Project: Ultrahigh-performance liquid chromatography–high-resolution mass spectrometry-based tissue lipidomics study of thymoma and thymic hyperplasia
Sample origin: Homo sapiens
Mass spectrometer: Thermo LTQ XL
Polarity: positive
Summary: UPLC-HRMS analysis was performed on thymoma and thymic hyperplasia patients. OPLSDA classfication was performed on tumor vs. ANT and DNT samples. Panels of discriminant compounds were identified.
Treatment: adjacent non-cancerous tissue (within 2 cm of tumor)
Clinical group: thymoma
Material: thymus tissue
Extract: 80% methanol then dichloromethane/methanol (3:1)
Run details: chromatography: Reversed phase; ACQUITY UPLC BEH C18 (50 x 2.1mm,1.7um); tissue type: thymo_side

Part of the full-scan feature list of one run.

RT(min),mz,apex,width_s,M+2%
6.59,196.752,5.0e3,11,-
6.59,129.065,1.6e3,60,-
6.59,298.346,1.4e3,29,-
6.59,196.671,1.3e3,44,-
6.59,205.074,1.1e3,9,-
6.59,384.352,1.1e3,9,-
6.61,198.630,3.3e3,7,-
6.61,259.965,1.5e3,8,-
6.61,158.964,1.4e3,38,-
6.61,494.968,1.4e3,45,-
6.63,170.117,1.5e3,100,-
6.63,198.123,1.5e3,38,-
6.63,389.396,1.5e3,18,-
6.63,198.624,1.2e3,21,-
6.63,237.095,1.2e3,31,-
6.65,658.622,5.7e3,60,-
6.65,232.190,2.3e3,21,-
6.65,141.102,1.7e3,57,-
6.65,296.258,1.3e3,14,-
6.65,319.303,1.2e3,8,-
6.65,546.462,1.2e3,11,-
6.65,294.206,1.1e3,31,-
6.67,177.008,1.9e3,14,-
6.67,118.088,1.5e3,9,-
6.67,230.175,1.4e3,37,-
6.67,283.282,1.2e3,6,-
6.67,301.140,1.1e3,24,-
6.67,157.169,1.0e3,14,-
6.69,198.634,3.1e3,7,-
6.69,490.918,1.3e3,9,-
6.69,241.519,1.2e3,6,-
6.69,503.318,1.1e3,13,-
6.71,429.365,2.3e3,6,-
6.71,966.068,1.7e3,6,-
6.71,104.125,1.5e3,53,-
6.71,134.080,1.4e3,61,-
6.71,306.242,1.4e3,16,-
6.71,156.149,1.3e3,19,-
6.71,101.107,1.2e3,14,-
6.71,258.206,1.2e3,9,-
6.73,170.066,2.0e3,115,-
6.73,518.912,1.9e3,62,-
6.73,384.950,1.4e3,37,-
6.73,153.102,1.3e3,22,-
6.73,246.170,1.2e3,30,-
6.73,209.153,1.2e3,9,-
6.73,200.164,1.2e3,16,-
6.73,214.143,1.1e3,15,-
6.73,452.920,1.1e3,11,-
6.73,592.369,1.1e3,13,-
6.73,158.096,1.1e3,9,-
6.75,284.330,2.2e3,58,-
6.75,256.180,2.1e3,23,-
6.75,166.107,2.0e3,52,-
6.75,267.065,1.5e3,40,-
6.75,126.091,1.4e3,79,-
6.75,120.055,1.2e3,14,-
6.75,134.002,1.2e3,10,-
6.77,494.563,6.3e3,69,-
6.77,182.117,1.9e3,80,-
6.77,274.237,1.6e3,62,-
6.77,760.215,1.2e3,14,-
6.77,189.086,1.1e3,6,-
6.78,198.641,2.5e3,33,-
6.78,124.075,1.5e3,14,-
6.78,284.170,1.2e3,9,-
6.80,196.750,4.8e3,10,-
6.80,132.065,1.8e3,31,-
6.80,224.956,1.2e3,14,-
6.80,147.055,1.1e3,7,-
6.80,103.094,1.1e3,6,-
6.82,794.538,2.5e3,81,-
6.82,132.103,1.5e3,8,-
6.82,202.143,1.2e3,38,-
6.82,398.324,1.2e3,25,-
6.84,130.049,1.6e3,24,-
6.84,630.591,1.6e3,16,-
6.84,177.008,1.3e3,8,-
6.84,270.206,1.1e3,7,-
6.86,834.238,1.9e3,50,-
6.86,204.123,1.3e3,11,-
6.86,171.112,1.3e3,10,-
6.86,185.091,1.2e3,13,-
6.86,343.294,1.1e3,5,-
6.88,429.373,2.4e3,38,-
6.88,281.117,1.8e3,8,-
6.88,618.297,1.7e3,22,-
6.88,315.461,1.1e3,19,-
6.88,131.081,1.1e3,5,-
6.90,413.264,2.0e3,107,-
6.90,202.107,1.5e3,84,-
6.90,145.097,1.5e3,15,-
6.90,118.087,1.4e3,8,-
6.90,1142.255,1.3e3,11,-
6.90,155.081,1.3e3,27,-
6.90,312.929,1.2e3,9,-
6.90,636.395,1.2e3,19,-
6.94,159.112,1.7e3,108,-
6.96,146.173,4.6e3,17,-
6.96,228.195,3.0e3,16,-
6.96,136.075,1.9e3,51,-
6.96,156.138,1.6e3,82,-
6.96,314.341,1.5e3,11,-
6.96,217.190,1.1e3,21,-
6.98,152.070,3.6e3,62,-
6.98,389.395,1.6e3,13,-
6.98,306.242,1.5e3,67,-
6.98,101.070,1.5e3,26,-
6.98,209.023,1.5e3,81,-
6.98,154.072,1.2e3,11,-
6.99,198.631,3.1e3,13,-
6.99,352.232,1.2e3,24,-
6.99,146.980,1.1e3,37,-
7.01,465.375,1.5e3,19,-
7.01,275.117,1.1e3,9,-
7.03,132.138,1.6e3,15,-
7.03,909.255,1.5e3,20,-
7.03,388.252,1.4e3,33,-
7.05,181.133,1.7e3,57,-
7.05,601.521,1.6e3,68,-
7.05,179.063,1.6e3,64,-
7.05,490.424,1.4e3,24,-
7.05,489.397,1.3e3,10,-
7.05,101.107,1.2e3,16,-
7.05,450.941,1.2e3,11,-
7.05,225.148,1.1e3,13,-
7.05,241.524,1.1e3,22,-
7.07,238.050,1.8e3,57,-
7.07,272.258,1.7e3,42,-
7.07,162.148,1.3e3,14,-
7.07,426.997,1.1e3,10,-
7.09,634.450,1.5e3,69,-
7.09,185.172,1.3e3,9,-
7.11,174.127,2.4e3,10,-
7.11,142.049,1.6e3,17,-
7.11,153.102,1.6e3,13,-
7.11,134.002,1.4e3,11,-
7.11,298.346,1.3e3,22,-
7.11,145.172,1.2e3,9,-
7.11,305.302,1.2e3,34,-
7.11,237.085,1.2e3,25,-
7.13,198.638,3.0e3,57,-
7.13,198.123,1.5e3,40,-
7.13,141.065,1.4e3,14,-
7.15,834.242,1.7e3,8,-
7.15,115.050,1.3e3,8,-
7.17,209.096,1.9e3,122,-
7.17,159.149,1.1e3,13,-
7.19,151.086,2.0e3,7,-
7.19,663.451,2.0e3,31,-
7.19,355.038,1.6e3,31,-
7.19,389.396,1.5e3,36,-
7.19,688.668,1.3e3,54,-
7.19,189.102,1.3e3,17,-
7.19,341.315,1.2e3,8,-
7.19,178.122,1.2e3,17,-
7.19,315.458,1.1e3,17,-
7.20,132.112,1.7e3,63,-
7.20,414.320,1.6e3,31,-
7.20,760.219,1.4e3,30,-
7.20,241.523,1.2e3,17,-
7.20,431.409,1.2e3,15,-
7.20,254.159,1.1e3,21,-
7.22,157.133,3.1e3,21,-
7.22,225.148,1.6e3,15,-
7.22,532.351,1.3e3,39,-
7.24,200.128,1.6e3,41,-
7.24,835.237,1.3e3,11,-
7.24,171.112,1.2e3,18,-
7.24,274.237,1.2e3,13,-
7.24,196.672,1.1e3,23,-
7.24,471.422,1.1e3,9,-
7.26,833.238,2.8e3,48,-
7.26,633.610,2.4e3,145,-
7.26,494.967,1.9e3,16,-
7.26,131.081,1.0e3,15,-
7.28,158.117,5.0e3,58,-
7.28,540.532,1.3e3,49,-
7.28,200.164,1.3e3,27,-
7.28,174.156,1.2e3,17,-
7.32,298.346,1.3e3,7,-
7.32,157.097,1.3e3,16,-
7.32,170.117,1.1e3,8,-
7.34,618.294,1.9e3,17,-
7.34,156.149,1.7e3,68,-
7.36,569.567,2.9e3,16,-
7.36,794.554,2.2e3,22,-
7.36,116.126,1.6e3,10,-
7.36,202.143,1.3e3,14,-
7.36,188.070,1.2e3,6,-
7.38,181.133,1.6e3,13,-
7.38,145.097,1.4e3,30,-
7.38,140.070,1.3e3,24,-
7.38,196.833,1.2e3,27,-
7.38,286.200,1.2e3,7,-
7.39,142.049,1.7e3,9,-
7.39,590.424,1.3e3,47,-
7.39,131.162,1.2e3,16,-
7.41,169.097,2.0e3,77,-
7.41,223.075,1.7e3,147,-
